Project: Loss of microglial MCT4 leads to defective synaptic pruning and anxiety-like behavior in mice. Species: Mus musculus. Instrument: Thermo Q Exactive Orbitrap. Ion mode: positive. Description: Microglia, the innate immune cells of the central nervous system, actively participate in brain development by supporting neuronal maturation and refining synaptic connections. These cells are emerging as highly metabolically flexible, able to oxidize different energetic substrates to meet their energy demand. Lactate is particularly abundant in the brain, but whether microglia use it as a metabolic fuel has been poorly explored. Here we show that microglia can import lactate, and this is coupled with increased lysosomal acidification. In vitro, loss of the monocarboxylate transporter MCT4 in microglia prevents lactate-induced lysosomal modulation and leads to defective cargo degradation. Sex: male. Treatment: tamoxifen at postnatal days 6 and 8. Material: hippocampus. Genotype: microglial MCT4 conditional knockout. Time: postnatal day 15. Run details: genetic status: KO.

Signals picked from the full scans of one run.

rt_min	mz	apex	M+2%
2.59	88.112	6.2e3	-
2.59	190.912	4.8e3	-
2.59	144.976	4.7e3	-
2.59	94.065	4.0e3	-
2.59	684.204	3.7e3	-
2.59	124.923	3.6e3	-
2.59	326.887	2.9e3	-
2.59	84.911	2.4e3	-
2.60	397.347	2.6e4	-
2.60	415.357	6.6e3	-
2.60	379.336	6.4e3	-
2.60	81.617	4.1e3	-
2.60	228.232	7.7e3	-
2.60	352.321	4.0e3	-
2.60	760.528	3.1e3	-
2.61	89.507	8.7e3	-
2.61	109.522	5.3e3	-
2.61	131.035	3.0e3	-
2.61	87.622	2.4e3	-
2.62	105.042	1.8e5	-
2.62	114.066	9.2e4	-
2.62	69.045	5.8e4	-
2.62	76.039	2.6e4	-
2.62	84.057	2.3e4	-
2.62	89.841	8.0e3	-
2.62	90.177	6.5e3	-
2.62	678.508	5.0e3	-
2.62	411.741	3.7e3	-
2.62	820.584	2.8e3	-
2.62	221.994	2.4e3	-
2.62	622.409	2.4e3	-
2.63	146.981	4.2e5	-
2.63	783.574	2.4e5	6
2.63	768.554	1.9e5	13
2.63	806.570	1.6e5	-
2.63	786.602	1.5e5	-
2.63	734.570	1.5e5	12
2.63	124.087	1.2e5	-
2.63	788.616	8.5e4	11
2.63	153.139	7.3e4	-
2.63	84.508	7.0e4	-
2.63	223.989	4.1e4	-
2.63	84.619	3.3e4	-
2.63	256.264	3.1e4	-
2.63	798.542	3.1e4	-
2.63	103.955	2.6e4	-
2.63	804.554	2.5e4	-
2.63	746.606	2.4e4	18
2.63	730.539	2.2e4	-
2.63	834.600	2.0e4	-
2.63	731.607	2.0e4	16
2.63	836.617	1.8e4	-
2.63	74.097	1.7e4	-
2.63	756.554	1.6e4	-
2.63	838.632	1.5e4	-
2.63	704.523	1.4e4	-
2.63	90.065	1.4e4	-
2.63	813.616	1.3e4	-
2.63	796.586	1.3e4	-
2.63	87.062	1.2e4	-
2.63	242.926	1.0e4	-
2.63	109.023	9.7e3	-
2.63	794.569	9.6e3	-
2.63	85.393	9.5e3	-
2.63	258.900	9.5e3	-
2.63	830.570	9.3e3	-
2.63	184.074	9.2e3	-
2.63	778.571	8.3e3	-
2.63	81.617	7.5e3	-
2.63	87.399	7.4e3	-
2.63	89.617	7.3e3	-
2.63	217.105	7.3e3	-
2.63	745.558	7.1e3	-
2.63	821.530	6.8e3	-
2.63	884.545	6.7e3	-
2.63	354.319	6.3e3	-
2.63	718.575	6.1e3	-
2.63	814.630	5.7e3	-
2.63	86.949	5.3e3	-
2.63	256.152	5.2e3	-
2.63	774.601	5.0e3	-
2.63	725.532	4.7e3	-
2.63	85.505	4.7e3	-
2.63	842.565	4.6e3	-
2.63	233.079	4.5e3	-
2.63	818.566	4.4e3	-
2.63	89.953	4.2e3	-
2.63	89.729	3.9e3	-
2.63	101.068	3.9e3	-
2.63	87.510	3.9e3	-
2.63	643.589	3.8e3	-
2.63	87.622	3.6e3	-
2.63	860.614	3.5e3	-
2.63	796.621	3.5e3	-
2.63	147.978	3.5e3	-
2.63	882.601	3.4e3	-
2.63	494.810	3.4e3	-
2.63	155.155	3.2e3	-
2.63	81.729	3.1e3	-
2.63	152.047	3.0e3	-
2.63	729.592	3.0e3	-
2.63	132.056	2.8e3	-
2.63	824.557	2.8e3	-
2.63	87.173	2.6e3	-
2.63	859.604	2.6e3	-
2.63	550.629	2.6e3	-
2.63	158.964	2.6e3	-
2.63	85.281	2.5e3	-
2.63	855.572	2.4e3	-
2.64	268.264	8.3e4	-
2.64	300.290	1.3e4	-
2.64	125.000	2.8e3	-
2.64	172.103	2.7e3	-
2.65	156.042	5.5e3	-
2.65	719.543	3.1e3	-
2.66	110.020	1.0e5	-
2.66	502.293	1.0e5	5
2.66	124.087	8.4e4	-
2.66	242.926	8.4e3	-
2.66	258.900	7.7e3	-
2.66	371.102	6.9e3	-
2.66	359.241	6.6e3	-
2.66	375.215	6.2e3	-
2.66	90.177	5.2e3	-
2.66	144.976	5.0e3	-
2.66	771.567	4.2e3	-
2.66	754.573	3.7e3	-
2.66	850.558	3.1e3	-
2.66	379.300	3.0e3	-
2.66	87.622	2.7e3	-
2.66	89.729	2.6e3	-
2.66	87.510	2.5e3	-
2.66	81.729	2.4e3	-
2.66	85.281	2.4e3	-
2.67	326.306	1.0e4	-
2.67	880.512	3.7e3	-
2.67	580.362	2.7e3	-
2.68	342.338	4.5e3	-
2.69	74.071	4.7e4	-
2.69	76.039	2.1e4	-
2.69	556.304	4.9e3	-
2.69	138.058	2.7e3	-
2.71	85.169	6.0e3	-
2.71	534.296	4.2e3	-
2.71	452.278	3.6e3	-
2.71	866.529	2.7e3	-
2.72	496.340	2.2e5	4
2.72	766.539	1.8e5	-
2.72	740.523	9.4e4	13
2.72	84.508	5.5e4	-
2.72	564.536	3.7e4	-
2.72	84.619	2.6e4	-
2.72	840.555	1.6e4	-
2.72	89.617	5.8e3	-
2.72	82.279	4.4e3	-
2.72	85.281	4.3e3	-
2.72	89.953	3.8e3	-
2.72	89.729	3.6e3	-
2.72	84.945	3.1e3	-
2.72	466.330	3.0e3	-
2.72	719.578	3.0e3	-
2.72	768.589	2.9e3	-
2.72	87.510	2.8e3	-
2.72	101.067	2.8e3	-
2.72	87.622	2.7e3	-
2.72	610.336	2.7e3	-
2.72	87.173	2.6e3	-
2.72	886.553	2.5e3	-
2.73	110.522	7.3e3	-
2.74	114.066	9.4e4	-
2.74	89.507	5.7e3	-
2.74	518.322	4.7e3	-
2.74	410.733	3.1e3	-
2.74	819.573	2.7e3	-
2.75	110.020	9.4e4	-
2.75	256.264	1.5e4	-
2.75	338.342	9.8e3	-
2.75	356.353	6.7e3	-
2.75	566.542	4.0e3	-
2.75	586.518	2.7e3	-
2.77	546.524	5.3e3	-
2.77	178.991	4.8e3	-
2.77	112.020	4.6e3	-
2.77	565.539	1.4e4	-
2.77	135.067	4.1e3	-
2.77	138.058	3.5e3	-
2.77	354.337	2.5e3	-
2.77	864.647	2.4e3	-
2.78	105.042	2.9e5	-
2.78	104.107	8.0e4	-
2.78	140.082	4.3e4	-
2.78	79.990	3.1e4	-
2.78	122.925	3.0e4	-
2.78	84.057	2.3e4	-
2.78	90.977	2.1e4	-
2.78	179.093	1.5e4	-
2.78	106.951	9.2e3	-
2.78	132.003	4.7e3	-
2.78	185.984	3.4e3	-
2.78	82.279	3.1e3	-
2.78	186.981	2.8e3	-
2.78	106.039	2.7e3	-
2.79	74.071	1.1e5	-
2.79	114.066	1.1e5	-
2.79	86.097	3.1e4	-
2.79	76.039	2.4e4	-
2.79	274.873	9.6e3	-
2.79	152.022	8.4e3	-
2.79	85.169	8.1e3	-
2.79	122.547	7.2e3	-
2.79	145.980	7.2e3	-
2.79	173.079	6.9e3	-
2.79	189.053	4.7e3	-
2.79	102.034	4.4e3	-
2.79	94.065	4.4e3	-
2.79	226.952	4.1e3	-
2.79	151.123	3.1e3	-
2.79	89.953	2.8e3	-
2.79	812.522	2.7e3	-
2.79	90.055	2.7e3	-
2.79	208.016	2.6e3	-
2.80	256.264	2.1e5	-
2.80	297.290	1.3e4	-
2.80	87.836	3.4e3	-
2.81	84.057	2.3e4	-
2.81	85.067	3.5e3	-
2.81	81.988	3.5e3	-
2.81	736.492	3.4e3	-
2.82	105.042	2.8e5	-
2.82	610.185	3.7e4	-
2.82	144.988	5.7e3	-
2.82	233.079	3.8e3	-
2.82	632.115	2.9e3	-
2.82	494.810	2.6e3	-
2.82	72.044	2.5e3	-
2.82	128.107	2.5e3	-
2.82	265.253	4.4e4	-
2.82	247.242	1.3e4	-
2.82	70.568	8.2e3	-
2.83	613.184	5.0e3	-
2.83	83.085	2.4e3	-
2.84	83.168	7.9e3	-
2.84	156.042	6.7e3	-
2.84	206.886	5.6e3	-
2.84	124.923	5.0e3	-
2.84	101.075	3.2e3	-
2.84	395.367	3.0e3	-
2.84	397.325	2.7e3	-
2.85	267.268	6.5e3	-
2.86	110.020	7.7e4	-
2.86	84.057	2.1e4	-
2.86	342.337	5.7e3	-
2.86	849.560	3.6e3	-
2.86	276.872	3.0e3	-
2.86	89.729	2.8e3	-
2.86	326.887	2.5e3	-
2.86	719.578	2.4e3	-
2.87	84.945	4.7e3	-
2.87	82.279	3.5e3	-
2.87	87.173	2.7e3	-
2.88	748.529	2.3e5	-
2.88	124.087	1.3e5	-
2.88	764.523	9.4e4	-
2.88	790.539	9.3e4	-
2.88	84.508	5.7e4	-
2.88	776.559	5.2e4	-
2.88	612.183	1.5e4	-
2.88	558.319	1.5e4	-
2.88	846.543	7.4e3	-
2.88	528.309	6.9e3	-
2.88	375.214	6.4e3	-
2.88	190.912	6.2e3	-
2.88	118.123	6.1e3	-
2.88	631.114	6.1e3	-
2.88	85.393	6.0e3	-
2.88	84.731	5.7e3	-
2.88	760.514	5.7e3	-
2.88	90.177	5.3e3	-
2.88	83.280	5.0e3	-
2.88	89.953	4.9e3	-
2.88	87.836	4.6e3	-
2.88	643.588	4.0e3	-
2.88	224.989	3.6e3	-
2.88	85.281	3.5e3	-
2.88	284.332	3.4e3	-
2.88	174.938	3.4e3	-
2.88	86.058	3.2e3	-
2.88	81.729	3.1e3	-
2.88	87.510	3.0e3	-
2.88	85.505	2.9e3	-
2.88	534.296	2.7e3	-
2.88	302.215	2.7e3	-
2.88	86.283	2.6e3	-
2.88	84.911	2.5e3	-
2.88	815.635	2.4e3	-
2.88	69.045	5.1e4	-
2.88	308.295	5.9e3	-
2.89	226.180	1.0e4	-
2.89	354.337	6.2e3	-
2.91	411.363	2.9e4	-
2.92	124.087	1.5e5	-
2.92	393.352	7.6e3	-
2.92	394.356	3.9e3	-
2.93	170.097	3.6e5	-
2.93	808.586	2.0e5	-
2.93	383.331	2.8e4	-
2.93	833.589	2.7e4	-
2.93	758.570	2.4e4	-
2.93	799.545	1.8e4	13
2.93	762.509	1.2e4	-
2.93	83.168	1.2e4	-
2.93	772.528	1.0e4	-
2.93	89.841	9.4e3	-
2.93	89.617	7.8e3	-
2.93	381.316	7.3e3	-
2.93	788.522	6.9e3	-
2.93	753.563	6.4e3	-
2.93	755.542	6.2e3	-
2.93	86.059	4.3e3	-
2.93	856.585	4.1e3	-
2.93	84.945	3.2e3	-
2.93	421.285	3.2e3	-
2.93	729.591	2.9e3	-
2.93	356.202	2.8e3	-
2.93	87.622	2.7e3	-
2.93	87.174	2.6e3	-
2.93	87.510	2.6e3	-
2.93	272.259	2.4e3	-
2.94	836.523	1.1e4	23
2.94	770.511	7.7e3	-
2.94	846.541	7.2e3	-
2.94	530.325	6.2e3	-
2.94	844.526	5.4e3	-
2.94	284.295	4.6e3	-
2.94	290.269	4.5e3	-
2.94	822.530	3.2e3	-
2.94	87.836	3.1e3	-
2.94	824.557	3.0e3	-
2.94	86.951	2.2e4	-
2.94	311.306	6.1e3	-
2.94	550.629	5.0e3	-
2.94	89.953	4.8e3	-
2.95	270.279	6.9e4	-
2.95	228.196	2.2e4	-
2.95	274.274	1.5e4	-
2.95	244.191	1.1e4	-
2.95	226.180	9.5e3	-
2.95	786.483	2.9e3	-
2.95	142.123	2.4e3	-
2.96	144.982	6.4e5	-
2.96	105.042	2.8e5	-
2.96	124.087	1.4e5	-
2.96	369.352	1.3e5	4
2.96	114.066	8.2e4	-
2.96	84.058	1.8e4	-
2.96	820.526	1.6e4	-
2.96	152.022	8.2e3	-
2.96	106.951	8.1e3	-
2.96	88.112	4.8e3	-
2.96	342.861	3.0e3	-
2.96	298.347	2.6e3	-
2.97	104.107	1.5e5	-
2.97	74.071	6.0e4	-
2.97	84.911	2.4e3	-
2.99	334.311	1.6e4	-
3.00	69.045	6.3e4	-
3.00	83.058	1.2e4	-
3.01	256.264	4.6e3	-
3.02	101.071	5.8e5	-
3.02	114.066	1.6e5	-
3.02	270.279	9.7e3	-
3.02	136.048	4.9e3	-
3.02	144.988	4.7e3	-
3.03	366.373	1.1e5	4
3.03	284.295	7.6e4	-
3.03	144.977	5.6e3	-
3.03	666.604	4.6e3	-
3.03	301.285	4.6e3	-
3.03	335.314	4.5e3	-
3.04	775.548	4.3e4	-
3.04	798.541	2.9e4	-
3.04	384.348	2.7e4	-
3.04	338.342	2.1e4	-
3.04	358.217	7.8e3	-
3.04	87.062	7.5e3	-
3.04	848.557	7.0e3	-
3.04	173.079	6.9e3	-
3.04	821.530	6.3e3	-
3.04	773.532	4.2e3	-
3.04	86.059	4.0e3	-
3.04	760.514	3.9e3	-
3.04	87.399	3.6e3	-
3.04	83.280	3.3e3	-
3.04	81.617	3.3e3	-
3.04	89.953	3.2e3	-
3.04	89.729	2.7e3	-
3.04	81.393	2.6e3	-
3.04	288.290	2.6e3	-
3.04	824.559	2.5e3	-
3.05	296.295	2.2e4	-
